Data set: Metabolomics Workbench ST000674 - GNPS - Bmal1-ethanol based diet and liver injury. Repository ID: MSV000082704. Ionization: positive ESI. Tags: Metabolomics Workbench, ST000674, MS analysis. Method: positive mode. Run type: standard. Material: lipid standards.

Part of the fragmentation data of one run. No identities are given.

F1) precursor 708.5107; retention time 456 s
> 70 % at m/z 708.515.
30–70 % at m/z 607.393, 663.457.
10–30 % at m/z 495.267, 551.330.
≤ 10 % at m/z 383.140, 439.201.

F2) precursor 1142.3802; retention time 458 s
> 70 % at m/z 1142.381.
30–70 % at m/z 784.573.
10–30 % at m/z 88.113, 763.603.
≤ 10 % at m/z 725.504, 739.546, 762.606, 784.602, 785.611, 1107.310.

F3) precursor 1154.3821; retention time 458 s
> 70 % at m/z 762.607, 784.591, 1154.386.
10–30 % at m/z 785.603.
≤ 10 % at m/z 184.072, 601.509, 725.519, 763.601, 784.654, 785.558.

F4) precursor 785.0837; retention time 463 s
> 70 % at m/z 725.509, 785.085.
30–70 % at m/z 601.518, 602.521, 726.512.
10–30 % at m/z 146.982, 579.535, 580.542.
≤ 10 % at m/z 455.250.

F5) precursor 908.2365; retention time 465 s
> 70 % at m/z 908.238.
10–30 % at m/z 355.071, 371.101, 429.089, 445.121.
≤ 10 % at m/z 266.999, 281.051, 297.084, 341.019, 519.138.

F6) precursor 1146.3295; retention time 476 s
> 70 % at m/z 1146.324.
10–30 % at m/z 355.070, 371.102, 429.089, 445.120, 1111.290.
≤ 10 % at m/z 281.051, 341.018, 503.108, 519.140.

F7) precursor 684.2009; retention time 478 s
> 70 % at m/z 684.205.
30–70 % at m/z 429.089.
10–30 % at m/z 341.019, 355.070.
≤ 10 % at m/z 147.066, 207.033, 221.085, 266.999, 281.052, 400.985.

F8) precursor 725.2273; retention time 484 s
> 70 % at m/z 725.225.
10–30 % at m/z 59.062, 335.122.
≤ 10 % at m/z 413.264, 413.278, 603.045, 665.089, 665.187, 665.216.

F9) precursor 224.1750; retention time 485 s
> 70 % at m/z 224.176.
10–30 % at m/z 119.981, 122.943, 140.121, 150.028, 163.967, 164.116, 167.990, 182.132, 207.132.

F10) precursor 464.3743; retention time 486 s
> 70 % at m/z 74.098.
30–70 % at m/z 464.378.
10–30 % at m/z 326.988, 343.019, 429.084.
≤ 10 % at m/z 171.136, 341.019, 417.316, 431.104.

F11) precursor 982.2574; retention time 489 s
> 70 % at m/z 982.258.
10–30 % at m/z 355.071, 371.102, 429.089, 445.121.
≤ 10 % at m/z 266.999, 281.051, 341.017, 503.109, 519.137.

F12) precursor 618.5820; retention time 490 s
> 70 % at m/z 88.113, 618.578.
≤ 10 % at m/z 88.075, 102.127.

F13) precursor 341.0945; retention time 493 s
> 70 % at m/z 341.094.
10–30 % at m/z 229.045, 304.908.
≤ 10 % at m/z 91.059, 152.058, 152.070, 228.100, 278.979, 304.886, 324.186.

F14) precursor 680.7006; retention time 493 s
> 70 % at m/z 663.454.
30–70 % at m/z 680.707.
10–30 % at m/z 495.268, 551.330, 607.392.
≤ 10 % at m/z 88.114, 439.201, 565.523, 593.594.

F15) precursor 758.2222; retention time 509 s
> 70 % at m/z 758.224.
10–30 % at m/z 281.052, 503.109.
≤ 10 % at m/z 147.066, 221.084, 326.968, 341.019, 355.071, 415.036, 429.091.

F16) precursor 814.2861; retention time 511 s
> 70 % at m/z 814.286.
10–30 % at m/z 74.099.
≤ 10 % at m/z 341.036, 525.226, 745.491, 745.522, 747.470, 747.511, 763.529, 779.530.

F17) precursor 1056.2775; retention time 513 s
> 70 % at m/z 1056.278.
10–30 % at m/z 355.070, 371.101, 445.121.
≤ 10 % at m/z 266.999, 281.052, 341.019, 429.089, 503.109, 519.141.

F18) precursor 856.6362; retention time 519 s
> 70 % at m/z 761.509, 791.554, 856.645.
30–70 % at m/z 773.547.
10–30 % at m/z 821.601.
≤ 10 % at m/z 521.262, 676.666, 745.509, 803.593, 838.725.

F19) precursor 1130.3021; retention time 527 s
> 70 % at m/z 1130.297.
10–30 % at m/z 355.070, 371.102, 445.120.
≤ 10 % at m/z 267.000, 281.051, 341.019, 429.089, 503.108, 519.137.

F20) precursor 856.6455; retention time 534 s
> 70 % at m/z 761.504, 791.551, 856.642.
30–70 % at m/z 773.541.
10–30 % at m/z 821.597.
≤ 10 % at m/z 521.258, 796.413, 803.591.

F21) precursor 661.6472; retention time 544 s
> 70 % at m/z 626.612.
10–30 % at m/z 661.648.
≤ 10 % at m/z 346.336, 360.352, 644.623.

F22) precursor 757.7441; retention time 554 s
> 70 % at m/z 757.742.
10–30 % at m/z 100.114, 337.241, 697.591.
≤ 10 % at m/z 83.086, 338.244, 397.290, 398.301, 637.549, 696.595.

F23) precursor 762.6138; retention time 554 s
> 70 % at m/z 762.607.
30–70 % at m/z 680.620.
10–30 % at m/z 184.073.
≤ 10 % at m/z 343.260, 702.607.

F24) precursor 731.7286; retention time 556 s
> 70 % at m/z 731.729.
10–30 % at m/z 74.099.
≤ 10 % at m/z 74.067, 184.071, 209.012, 640.646, 695.583.

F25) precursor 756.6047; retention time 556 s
> 70 % at m/z 756.606.
30–70 % at m/z 696.589.
10–30 % at m/z 337.242.
≤ 10 % at m/z 360.347, 397.293, 416.308, 636.538.

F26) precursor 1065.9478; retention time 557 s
> 70 % at m/z 391.285, 640.630.
30–70 % at m/z 1065.947.
10–30 % at m/z 675.652, 675.676.
≤ 10 % at m/z 113.133, 149.026, 261.153, 279.162, 360.353.

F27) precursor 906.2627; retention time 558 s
> 70 % at m/z 906.260.
10–30 % at m/z 355.071, 429.089.
≤ 10 % at m/z 221.085, 281.051, 295.104, 341.019, 400.986, 415.037, 503.108.

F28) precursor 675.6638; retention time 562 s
> 70 % at m/z 640.631.
10–30 % at m/z 360.354, 675.668.

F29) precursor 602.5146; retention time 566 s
> 70 % at m/z 602.518.
30–70 % at m/z 88.114.
≤ 10 % at m/z 89.061, 133.087, 416.261, 417.256, 525.226, 537.248, 537.279, 555.258.

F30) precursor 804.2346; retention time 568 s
> 70 % at m/z 355.072, 371.103, 500.691, 804.237.
30–70 % at m/z 281.051, 429.089, 445.120, 499.681, 501.697, 611.884.

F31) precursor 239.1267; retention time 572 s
> 70 % at m/z 163.075.
30–70 % at m/z 105.034.
10–30 % at m/z 80.946, 100.975, 128.033, 154.089, 155.049, 170.080, 179.996, 180.978.

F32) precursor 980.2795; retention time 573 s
> 70 % at m/z 980.279.
10–30 % at m/z 429.090, 503.109.
≤ 10 % at m/z 221.085, 281.052, 341.018, 355.071, 415.037, 963.252, 963.730.

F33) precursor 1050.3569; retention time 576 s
> 70 % at m/z 1050.359.
10–30 % at m/z 88.113.
≤ 10 % at m/z 937.529, 937.560, 985.497, 990.317, 997.632, 997.661, 1014.462, 1015.861.

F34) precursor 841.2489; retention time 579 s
> 70 % at m/z 355.071, 841.246.
30–70 % at m/z 281.051, 371.102, 429.090.
10–30 % at m/z 223.064, 266.999, 297.082, 341.018, 445.120.

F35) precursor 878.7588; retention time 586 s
> 70 % at m/z 878.755.
30–70 % at m/z 355.071, 371.102.
10–30 % at m/z 266.999, 281.052, 341.018, 356.071, 372.103, 429.090, 445.121.

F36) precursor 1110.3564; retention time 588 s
> 70 % at m/z 1110.358.
10–30 % at m/z 74.098.
≤ 10 % at m/z 912.488, 985.757, 997.513, 1027.581, 1045.610, 1057.637, 1075.633, 1075.792.

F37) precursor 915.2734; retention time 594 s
> 70 % at m/z 355.070, 371.102, 915.263.
30–70 % at m/z 281.051, 429.089, 445.120.
10–30 % at m/z 266.998, 297.082, 341.018, 503.108.

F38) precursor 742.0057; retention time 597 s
> 70 % at m/z 742.009.
10–30 % at m/z 577.852, 659.929.
≤ 10 % at m/z 576.850.

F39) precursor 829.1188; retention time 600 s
> 70 % at m/z 829.115.
30–70 % at m/z 742.010.
10–30 % at m/z 88.114.
≤ 10 % at m/z 577.855, 659.936.

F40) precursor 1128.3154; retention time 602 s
> 70 % at m/z 1128.316.
10–30 % at m/z 355.071, 429.090.
≤ 10 % at m/z 221.084, 281.051, 295.103, 341.018, 503.108, 577.127, 1111.288.

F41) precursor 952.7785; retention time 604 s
> 70 % at m/z 355.070, 371.102, 845.549.
30–70 % at m/z 341.018, 429.088, 445.121, 621.294, 875.593.
10–30 % at m/z 281.052, 905.638.

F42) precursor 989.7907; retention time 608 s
> 70 % at m/z 989.783.
30–70 % at m/z 355.071, 371.102.
10–30 % at m/z 281.052, 341.018, 356.072, 429.090, 445.121.
≤ 10 % at m/z 266.999, 372.103.

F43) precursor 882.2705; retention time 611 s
> 70 % at m/z 882.272.
10–30 % at m/z 577.812, 578.817, 579.821.
≤ 10 % at m/z 580.829, 581.836, 609.868, 610.877, 611.879, 612.885.

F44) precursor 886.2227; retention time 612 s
> 70 % at m/z 581.835.
30–70 % at m/z 613.890.
10–30 % at m/z 580.825, 582.837.
≤ 10 % at m/z 612.875, 614.892.

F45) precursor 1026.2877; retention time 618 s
> 70 % at m/z 1026.296.
30–70 % at m/z 355.070, 371.103.
10–30 % at m/z 281.052, 341.018, 429.088, 445.121.
≤ 10 % at m/z 267.001, 503.109, 519.140.

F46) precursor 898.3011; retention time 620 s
> 70 % at m/z 898.298.
10–30 % at m/z 593.839, 594.842, 595.846.
≤ 10 % at m/z 577.513, 596.865, 599.485, 609.869, 610.880, 611.879.

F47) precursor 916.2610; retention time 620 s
> 70 % at m/z 611.879, 612.885.
30–70 % at m/z 613.891.
≤ 10 % at m/z 610.871, 614.895, 916.256.

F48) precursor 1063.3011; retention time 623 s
> 70 % at m/z 1003.282, 1063.305.
30–70 % at m/z 355.070, 371.101, 923.307.
10–30 % at m/z 281.046, 341.022, 429.087, 445.118, 921.294.

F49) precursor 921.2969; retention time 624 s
> 70 % at m/z 921.303.
10–30 % at m/z 615.901, 616.904.
≤ 10 % at m/z 612.888, 613.894, 614.897, 632.858, 633.861.

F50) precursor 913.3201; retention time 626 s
> 70 % at m/z 913.320.
30–70 % at m/z 609.866.
10–30 % at m/z 608.860, 610.872, 611.879.
≤ 10 % at m/z 607.856, 612.885, 613.891, 614.896.

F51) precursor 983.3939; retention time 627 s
> 70 % at m/z 983.395.
10–30 % at m/z 88.112.
≤ 10 % at m/z 89.117, 281.057, 923.263, 923.302, 923.334, 924.316, 925.325.

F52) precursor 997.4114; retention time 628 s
> 70 % at m/z 997.414.
≤ 10 % at m/z 100.115, 101.113, 102.128, 102.136, 221.082, 915.257, 924.300.

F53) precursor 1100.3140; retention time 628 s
> 70 % at m/z 1100.312.
10–30 % at m/z 341.020, 355.073, 371.102, 429.090, 445.121.
≤ 10 % at m/z 223.061, 281.054, 503.102, 924.302.

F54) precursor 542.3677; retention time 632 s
> 70 % at m/z 507.336.
30–70 % at m/z 225.007, 542.371.
10–30 % at m/z 222.988, 235.023, 253.039.
≤ 10 % at m/z 194.961, 477.280, 495.308, 525.353.

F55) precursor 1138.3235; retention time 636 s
> 70 % at m/z 1138.323.
10–30 % at m/z 355.071, 371.101, 429.089, 445.121.
≤ 10 % at m/z 281.052, 341.018, 356.068, 372.102, 446.122.

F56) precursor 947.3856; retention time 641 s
> 70 % at m/z 947.392.
10–30 % at m/z 642.930, 643.932.
≤ 10 % at m/z 610.874, 611.881, 612.883, 613.890, 641.927, 644.944, 645.940.

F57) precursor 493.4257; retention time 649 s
> 70 % at m/z 102.129.
10–30 % at m/z 103.132.
≤ 10 % at m/z 60.084, 364.177, 476.301.

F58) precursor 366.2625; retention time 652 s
> 70 % at m/z 88.114, 279.093.
≤ 10 % at m/z 201.038, 201.048, 313.247, 331.259, 331.949.

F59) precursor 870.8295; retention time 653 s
> 70 % at m/z 870.832.
30–70 % at m/z 581.544, 582.546.
10–30 % at m/z 580.539, 583.549.
≤ 10 % at m/z 579.534.

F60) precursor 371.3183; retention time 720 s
> 70 % at m/z 59.063, 88.114.
30–70 % at m/z 129.056, 266.992, 268.262, 354.374.
10–30 % at m/z 102.129, 310.951, 311.048, 353.268.

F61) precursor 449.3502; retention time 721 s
> 70 % at m/z 59.063.
≤ 10 % at m/z 88.115, 263.012, 327.964, 364.108, 367.158, 389.024, 389.164, 389.216, 407.202.

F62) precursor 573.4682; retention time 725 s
> 70 % at m/z 573.465.
10–30 % at m/z 59.064.
≤ 10 % at m/z 88.111, 513.181.

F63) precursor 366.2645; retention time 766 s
> 70 % at m/z 279.094.
30–70 % at m/z 88.114.
10–30 % at m/z 201.047, 366.267.
≤ 10 % at m/z 331.255.

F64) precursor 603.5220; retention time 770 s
> 70 % at m/z 603.521.
30–70 % at m/z 88.114.
≤ 10 % at m/z 89.117, 418.267, 543.234.

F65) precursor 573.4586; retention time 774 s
> 70 % at m/z 59.064.
10–30 % at m/z 253.991, 431.972, 437.201, 495.297.
≤ 10 % at m/z 88.115, 372.234, 413.259, 513.257, 556.423.

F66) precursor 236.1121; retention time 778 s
> 70 % at m/z 158.012.
30–70 % at m/z 98.977, 124.087, 159.065, 194.092.
10–30 % at m/z 74.932, 113.061, 115.960, 175.989, 176.012.

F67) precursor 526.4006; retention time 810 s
> 70 % at m/z 526.396.
10–30 % at m/z 341.181.
≤ 10 % at m/z 89.062, 103.040, 133.087, 147.067, 177.113, 191.095, 295.175, 509.401.

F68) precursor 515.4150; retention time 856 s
> 70 % at m/z 515.416.
10–30 % at m/z 143.017, 329.216, 437.212, 455.227.
≤ 10 % at m/z 88.114, 102.131, 413.267, 414.273, 459.277.

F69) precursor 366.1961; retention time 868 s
> 70 % at m/z 279.094.
30–70 % at m/z 88.113.
10–30 % at m/z 201.047, 366.198.
≤ 10 % at m/z 263.019, 331.263.

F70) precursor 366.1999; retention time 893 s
> 70 % at m/z 279.093.
30–70 % at m/z 88.113.
10–30 % at m/z 201.046, 366.198.
≤ 10 % at m/z 261.993, 263.021, 296.913, 331.952, 349.264.

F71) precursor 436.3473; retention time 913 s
> 70 % at m/z 436.345.
30–70 % at m/z 149.024, 391.285.
10–30 % at m/z 88.113, 419.315.
≤ 10 % at m/z 167.035, 271.973, 279.160, 376.017, 419.270.

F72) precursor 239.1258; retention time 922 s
> 70 % at m/z 105.034, 163.074.
30–70 % at m/z 180.977.
10–30 % at m/z 59.054, 77.038, 80.949, 84.083, 102.126, 197.106, 222.163.

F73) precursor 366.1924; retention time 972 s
> 70 % at m/z 279.093.
30–70 % at m/z 88.114.
10–30 % at m/z 366.196.
≤ 10 % at m/z 201.047, 254.903, 263.018, 296.911, 314.921, 331.953.

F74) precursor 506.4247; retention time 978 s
> 70 % at m/z 116.144.
30–70 % at m/z 88.113, 506.422.
≤ 10 % at m/z 74.100, 102.131.

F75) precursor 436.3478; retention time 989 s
> 70 % at m/z 436.343.
30–70 % at m/z 149.023, 391.284.
10–30 % at m/z 167.032, 419.317.
≤ 10 % at m/z 71.088, 88.114, 263.055, 271.976, 279.157.

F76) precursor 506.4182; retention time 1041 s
> 70 % at m/z 116.144.
30–70 % at m/z 506.414.
10–30 % at m/z 88.113.
≤ 10 % at m/z 102.128.

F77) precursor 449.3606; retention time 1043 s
> 70 % at m/z 59.064.
≤ 10 % at m/z 389.100.

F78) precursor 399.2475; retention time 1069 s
> 70 % at m/z 338.969.
30–70 % at m/z 256.967, 381.320.
10–30 % at m/z 88.114, 199.073, 299.166.
≤ 10 % at m/z 102.127, 214.955, 234.906, 294.915.

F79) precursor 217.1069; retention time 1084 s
> 70 % at m/z 98.977.
30–70 % at m/z 157.017, 158.012, 217.104.
10–30 % at m/z 54.992.
≤ 10 % at m/z 71.954, 114.920, 155.073, 159.004, 159.033.

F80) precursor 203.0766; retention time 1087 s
> 70 % at m/z 82.999, 143.055.
30–70 % at m/z 101.009, 143.020.
10–30 % at m/z 203.075.
≤ 10 % at m/z 102.091, 143.034, 161.100, 161.970, 167.969.

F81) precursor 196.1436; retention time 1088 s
> 70 % at m/z 113.952, 196.144.
30–70 % at m/z 154.095.
10–30 % at m/z 54.945, 73.033, 112.050, 135.967, 154.977, 154.986.
≤ 10 % at m/z 150.092.

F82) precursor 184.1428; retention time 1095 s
> 70 % at m/z 184.144.
30–70 % at m/z 82.998, 101.109.
10–30 % at m/z 84.083, 101.011, 124.026.
≤ 10 % at m/z 59.062, 83.019, 143.054, 143.064.

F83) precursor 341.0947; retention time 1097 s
> 70 % at m/z 341.094.
10–30 % at m/z 158.904, 174.973, 220.934, 228.095.
≤ 10 % at m/z 98.976, 221.013, 229.041, 322.978, 322.986.

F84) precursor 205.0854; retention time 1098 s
> 70 % at m/z 84.998, 145.016, 169.967.
30–70 % at m/z 103.004, 103.016, 145.054, 145.071, 170.967, 186.995, 187.995.

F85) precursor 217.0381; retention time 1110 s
> 70 % at m/z 98.977.
30–70 % at m/z 157.020, 158.012.
≤ 10 % at m/z 54.989, 71.954, 114.916, 115.967, 116.983, 175.979, 200.093.

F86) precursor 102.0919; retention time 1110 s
> 70 % at m/z 60.048, 102.093.
10–30 % at m/z 60.084.
≤ 10 % at m/z 58.068, 58.077, 74.099.

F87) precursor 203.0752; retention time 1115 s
> 70 % at m/z 83.000, 143.055.
30–70 % at m/z 101.009.
10–30 % at m/z 143.018.
≤ 10 % at m/z 143.034, 203.077.

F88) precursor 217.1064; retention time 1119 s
> 70 % at m/z 98.977.
30–70 % at m/z 217.109.
10–30 % at m/z 115.961, 157.018.
≤ 10 % at m/z 54.988, 114.917, 158.009, 158.025.

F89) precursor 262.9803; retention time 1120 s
> 70 % at m/z 262.980.
30–70 % at m/z 143.022, 143.052, 203.111.
10–30 % at m/z 82.999, 101.009, 104.992, 161.069, 180.982.
≤ 10 % at m/z 203.076.

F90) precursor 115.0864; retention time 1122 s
> 70 % at m/z 115.089.
10–30 % at m/z 56.054, 73.043.
≤ 10 % at m/z 55.057, 57.046, 57.049, 72.084, 74.063, 80.056, 97.079.

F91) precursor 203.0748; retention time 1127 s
> 70 % at m/z 83.000, 143.055.
30–70 % at m/z 101.011.
10–30 % at m/z 128.950, 143.021, 161.965.
≤ 10 % at m/z 101.945, 101.975, 119.020, 186.058.

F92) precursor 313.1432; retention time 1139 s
> 70 % at m/z 91.056, 149.023.
30–70 % at m/z 313.143.
10–30 % at m/z 205.086.
≤ 10 % at m/z 65.038, 192.913, 228.897, 234.862, 234.898, 270.907.

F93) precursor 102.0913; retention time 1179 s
> 70 % at m/z 60.048, 102.093.
10–30 % at m/z 60.084.
≤ 10 % at m/z 58.068, 74.100.

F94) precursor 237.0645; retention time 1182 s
> 70 % at m/z 98.977.
30–70 % at m/z 158.995, 159.033.
10–30 % at m/z 219.018, 219.053, 219.088.
≤ 10 % at m/z 71.956, 157.052, 177.002, 177.046.

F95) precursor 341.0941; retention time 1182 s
> 70 % at m/z 341.092.
10–30 % at m/z 296.956.
≤ 10 % at m/z 152.061, 158.901, 158.993, 167.089, 215.023, 229.046, 236.934, 280.916.

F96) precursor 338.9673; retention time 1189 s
> 70 % at m/z 256.965, 338.971.
30–70 % at m/z 98.977, 158.995, 219.054.
10–30 % at m/z 174.942, 180.977, 218.924, 219.016, 320.861.
